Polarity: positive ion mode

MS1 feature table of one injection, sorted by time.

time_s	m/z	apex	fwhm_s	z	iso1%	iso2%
261	761.581	3.5e3	6	-	-	-
262	236.999	4.8e3	27	-	-	-
262	229.139	3.4e3	22	-	-	-
263	272.933	7.1e3	25	-	-	-
263	808.586	2.8e3	3	-	-	-
263	255.013	2.8e3	3	-	-	-
264	126.989	3.9e3	2	-	-	-
264	226.215	3.7e3	2	-	-	-
264	323.083	2.6e3	3	-	-	-
264	241.976	2.3e3	3	-	-	-
264	627.533	3.3e3	27	1	58	-
264	163.075	3.2e3	3	-	-	-
264	246.151	1.3e4	3	-	-	-
264	177.955	3.8e3	5	-	-	-
265	216.950	2.6e3	7	-	-	-
265	218.974	3.1e3	17	-	-	-
265	687.638	3.1e3	2	-	-	-
265	70.013	2.6e3	99	-	-	-
265	154.990	2.5e3	75	-	-	-
266	279.092	7.8e3	47	-	-	-
266	210.186	4.0e3	3	-	-	-
267	788.618	2.9e3	2	-	-	-
268	329.156	2.9e3	2	-	-	-
268	278.027	2.7e3	29	-	-	-
269	231.910	5.5e3	3	-	-	-
269	857.081	3.4e3	2	-	-	-
269	657.239	3.1e3	2	-	-	-
269	857.271	2.4e3	2	-	-	-
270	257.975	3.3e3	9	-	-	-
270	782.570	2.9e3	3	-	-	-
270	946.444	2.5e3	2	-	-	-
270	192.138	2.6e3	3	-	-	-
271	198.940	1.5e4	1	-	-	-
271	231.908	8.3e3	17	-	-	-
271	280.096	8.1e3	2	-	-	-
271	126.989	4.4e3	7	-	-	-
271	218.974	2.8e3	5	-	-	-
271	202.014	2.8e3	25	-	-	-
272	353.148	3.2e3	2	-	-	-
272	236.999	5.0e3	11	-	-	-
272	181.120	3.3e3	2	-	-	-
273	399.769	3.1e3	11	-	-	-
274	557.220	8.2e3	2	1	46	-
274	229.139	3.2e3	7	-	-	-
274	255.013	2.9e3	3	-	-	-
274	126.993	4.2e3	1	-	-	-
276	759.575	2.8e3	12	-	-	-
276	287.173	7.3e3	3	-	-	-
276	169.977	2.4e3	26	-	-	-
277	272.936	8.1e3	6	-	-	-
277	761.585	4.2e3	10	-	-	-
277	169.045	3.0e3	70	-	-	-
277	301.075	4.4e3	76	-	-	-
277	218.974	2.6e3	3	-	-	-
277	316.248	7.0e3	2	-	-	-
277	367.135	5.8e3	3	-	-	-
277	627.531	3.3e3	17	-	-	-
278	237.002	4.6e3	4	-	-	-
278	273.955	3.5e3	5	-	-	-
278	126.989	4.2e3	6	-	-	-
278	256.954	3.6e3	41	-	-	-
280	272.933	8.0e3	20	-	-	-
280	279.092	1.0e4	19	-	-	-
280	257.975	3.2e3	7	-	-	-
280	362.194	2.4e3	2	-	-	-
281	218.977	2.8e3	5	-	-	-
281	788.618	2.9e3	16	-	-	-
282	271.188	1.1e4	3	-	-	-
282	90.527	4.1e3	2	-	-	-
282	249.918	2.7e3	63	-	-	-
283	782.557	2.4e3	6	-	-	-
283	247.176	4.5e3	2	-	-	-
283	257.979	3.5e3	5	-	-	-
283	344.211	2.7e3	2	-	-	-
283	223.063	3.4e3	3	-	-	-
283	790.556	2.4e3	16	-	-	-
284	218.974	2.7e3	4	-	-	-
284	308.126	2.6e3	2	-	-	-
284	256.958	2.9e3	2	-	-	-
285	760.582	7.8e3	34	-	-	-
285	282.903	4.2e3	44	-	-	-
286	156.041	8.8e3	342	2	17	-
286	239.966	8.2e3	41	-	-	-
286	605.549	4.2e3	30	-	-	-
286	236.999	5.1e3	9	-	-	-
286	165.046	7.2e3	312	-	-	-
286	790.551	3.0e3	7	-	-	-
286	369.351	2.9e3	13	-	-	-
287	359.289	4.3e3	2	-	-	-
287	206.190	3.5e3	3	-	-	-
287	703.576	2.3e3	17	-	-	-
287	260.166	5.6e3	3	-	-	-
288	306.109	6.1e3	2	-	-	-
288	399.770	3.7e3	39	-	-	-
288	255.010	3.5e3	40	-	-	-
288	257.975	3.5e3	2	-	-	-
288	126.993	4.5e3	11	-	-	-
288	224.020	2.4e3	2	-	-	-
288	273.955	3.8e3	16	-	-	-
288	218.974	2.9e3	3	-	-	-
